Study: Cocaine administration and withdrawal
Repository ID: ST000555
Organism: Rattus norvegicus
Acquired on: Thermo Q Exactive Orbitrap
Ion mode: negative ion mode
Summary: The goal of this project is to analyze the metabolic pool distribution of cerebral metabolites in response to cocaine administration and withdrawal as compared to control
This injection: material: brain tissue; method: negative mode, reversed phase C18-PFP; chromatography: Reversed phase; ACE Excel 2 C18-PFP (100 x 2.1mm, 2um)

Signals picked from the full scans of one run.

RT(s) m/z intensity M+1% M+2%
271 264.1 6.5e3 - -
271 550.3 6.0e3 - -
271 449.3 5.9e3 - -
271 987.6 5.8e3 - -
271 598.8 1.6e4 48 25
271 621.2 1.1e4 39 -
271 966.4 6.2e3 - -
272 424.3 1.9e4 - -
272 356.4 8.6e3 - -
272 166.1 2.0e4 - -
272 355.3 2.0e4 - -
272 439.0 8.4e3 - -
272 461.2 7.5e3 - -
272 392.3 6.9e3 - -
272 438.4 5.7e3 - -
273 444.3 2.1e4 36 -
273 367.3 1.1e4 - -
273 268.0 7.0e3 - -
273 466.3 6.0e3 - -
273 341.2 2.2e4 21 -
273 436.3 7.2e3 - -
273 607.4 6.1e3 - -
274 952.4 1.0e4 - -
274 761.3 9.1e3 - -
274 951.7 7.6e3 - -
274 736.5 8.0e3 - -
274 174.2 7.9e3 - -
274 325.3 7.2e3 - -
275 211.2 1.6e4 - -
275 246.1 1.1e4 - -
275 283.3 8.8e3 - -
275 215.2 1.9e4 - -
275 425.2 8.7e3 - -
275 505.4 8.6e3 - -
276 403.2 2.3e4 22 -
276 307.2 9.7e3 33 -
276 212.2 6.1e3 - -
276 356.8 9.6e3 - -
276 476.3 6.2e3 - -
277 262.1 1.3e4 - -
